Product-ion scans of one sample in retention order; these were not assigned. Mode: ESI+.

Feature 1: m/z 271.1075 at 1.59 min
271.1076|100,
256.0860|14,
255.0764|7,
129.1003|6,
95.0854|5

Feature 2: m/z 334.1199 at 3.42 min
334.1203|100,
173.1290|36,
86.0973|12,
128.1082|8,
174.1319|5,
149.0590|4,
259.1052|3,
199.0603|3,
135.0540|3,
184.0673|3,
275.0974|3,
129.1020|2,
260.1073|2,
121.0398|2,
317.1163|2,
110.0701|2,
70.0663|2,
105.0336|2,
175.1267|2,
115.0859|1,
155.0727|1,
121.0786|1

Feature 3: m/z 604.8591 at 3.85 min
213.1259|100,
296.1994|89,
197.1293|67,
592.3890|63,
169.1348|61,
211.1463|52,
116.0711|51,
183.1499|38,
524.3147|33,
233.1297|33,
226.1211|33,
395.2691|27,
354.2151|22,
425.2593|19,
604.8604|19,
261.1256|18,
310.2125|17,
214.1249|17,
136.0789|16,
198.1289|16,
86.0943|14,
129.1038|13,
367.2722|12,
297.2005|12,
465.7979|10,
455.2616|10,
261.1610|9,
525.3265|9,
244.1322|8,
184.1559|8,
547.3262|8,
376.1919|8,
426.2640|8,
279.1362|8,
379.2287|8,
128.0655|8

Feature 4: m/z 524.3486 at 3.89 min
169.1348|100,
197.1299|78,
213.1618|29,
185.1661|28,
312.1933|24,
116.0716|21,
310.2150|17,
198.1338|11,
170.1381|10,
215.1400|10,
70.0661|9,
211.1458|6,
86.0971|6,
313.1984|5,
311.2183|5,
72.0816|4,
409.2852|4,
186.1682|3,
425.2782|3,
120.0821|3,
214.1620|2,
381.2894|2,
213.1251|2,
84.0824|2,
183.1492|2,
129.1026|2

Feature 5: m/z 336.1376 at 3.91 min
213.0665|100,
214.0741|41,
120.0818|24,
336.1385|23,
186.0571|12,
130.0667|12,
187.0633|11,
110.0243|9,
334.1464|9,
248.1138|8,
298.1690|8,
84.0822|8,
136.0748|7,
159.0876|7,
110.0737|7,
315.1949|7,
141.1010|7,
112.0882|6,
215.0740|6,
86.0980|6,
140.0845|5,
157.1108|5,
132.0792|5,
189.0389|5,
185.0714|5

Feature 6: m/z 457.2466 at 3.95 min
136.0766|100,
269.1268|38,
286.1531|22,
132.1036|13,
86.0974|12,
421.2221|9,
119.0498|9,
251.1158|9,
137.0789|8,
449.2170|7,
270.1297|6,
193.1004|6,
432.1908|5,
287.1572|4,
249.1626|4,
115.0873|4,
268.1428|4,
227.1052|3,
275.1536|3,
91.0547|3,
185.1045|3,
112.0884|3,
448.2356|3,
226.1204|2,
252.1191|2,
422.2213|2,
295.1684|2

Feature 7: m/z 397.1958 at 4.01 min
268.1149|100,
340.6530|29,
282.1139|21,
341.1534|21,
397.1956|20,
213.0951|18,
291.1212|15,
86.0976|15,
269.1194|10,
222.0993|9,
296.0590|8,
314.0698|8,
143.1169|7,
199.0938|7,
227.0986|6,
182.0526|6,
120.0811|6,
337.1592|5,
355.1703|5,
322.1892|5,
204.0938|5,
367.1684|5,
270.1124|5,
198.0857|4,
72.0825|4,
266.1102|4,
158.0150|4,
110.0703|4,
226.1215|4,
342.1485|4,
226.1003|4,
235.1094|4,
365.1114|3

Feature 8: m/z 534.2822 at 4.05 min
527.7686|100,
414.3423|38,
528.2700|37,
145.0506|10,
528.7751|9,
112.0760|9,
415.3461|9,
97.0298|5,
322.1896|5,
85.0284|5,
133.0506|5,
136.0768|4,
127.0396|4,
163.0614|4,
91.0406|4,
416.3454|4,
435.2736|3,
115.0368|3,
120.0820|3,
165.0665|3,
324.1257|3,
129.1012|3,
492.2559|2,
289.0767|2,
195.0797|2

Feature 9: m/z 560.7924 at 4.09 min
227.1038|100,
169.0992|76,
141.1016|62,
120.0826|55,
129.1020|52,
217.1343|45,
326.1731|39,
186.1266|35,
333.1870|33,
199.1085|27,
245.1295|25,
480.2544|24,
374.1740|21,
403.2030|19,
276.1604|16,
218.1397|14,
316.1667|13,
121.0875|13,
70.0656|13,
246.1346|12,
445.2513|11,
560.7953|10,
86.0994|10,
476.7380|10,
201.1310|10,
148.0622|9,
477.2467|9,
183.1527|9,
298.1773|9,
84.0821|9,
473.2422|9,
200.1123|8,
130.1078|8,
525.7766|8,
327.1724|8,
446.2395|8

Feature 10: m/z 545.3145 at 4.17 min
159.0931|100,
315.1484|45,
170.0617|38,
204.1152|36,
298.1223|30,
187.0881|17,
160.0962|11,
215.1199|11,
287.1532|11,
200.1419|9,
130.0665|8,
132.1027|8,
316.1513|8,
414.2210|7,
341.2214|7,
132.0826|7,
225.1039|6,
183.1151|6,
299.1247|5,
511.2625|5,
181.0621|5,
205.1166|5,
171.0645|4,
228.1368|4,
352.1712|4,
184.1148|4,
182.1303|3,
270.1287|3,
188.0908|3,
231.1723|3,
210.1256|2,
164.0351|2,
198.0920|2,
253.1005|2,
380.1647|2

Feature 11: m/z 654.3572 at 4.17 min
229.1571|100,
299.1417|44,
327.1372|29,
136.0770|26,
230.1595|14,
300.1452|10,
592.3937|9,
652.4155|6,
328.1445|6,
328.2244|5,
593.3914|5,
70.0669|3,
120.0807|3,
426.2062|3,
137.0804|3,
634.3930|2,
255.2173|2,
129.1020|2,
159.0917|2,
651.3901|2,
574.3790|2,
116.0708|2

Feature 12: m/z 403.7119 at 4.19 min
120.0817|100,
219.1514|54,
245.1162|49,
247.1463|32,
217.1360|25,
70.0661|21,
141.1042|20,
169.0985|15,
300.1734|9,
121.0848|9,
318.1838|9,
220.1540|8,
246.1201|6,
222.1310|5,
321.1935|4,
248.1508|4,
218.1381|4,
148.0612|4,
296.1639|4,
174.1284|4,
227.1038|4,
316.1685|4,
72.0803|4,
103.0558|3,
385.1587|3,
116.0704|3,
130.0523|3,
288.1689|3,
153.1021|2,
143.1180|2,
392.1953|2,
344.2011|2

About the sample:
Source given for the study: food metagenome
MS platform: maXis
Preparation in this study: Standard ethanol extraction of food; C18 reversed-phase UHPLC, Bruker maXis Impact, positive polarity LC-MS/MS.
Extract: ethanol
Material: Mushrooms_stuffed
Method: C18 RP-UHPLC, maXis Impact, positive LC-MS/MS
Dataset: GFOP - Food - Plate13 complex
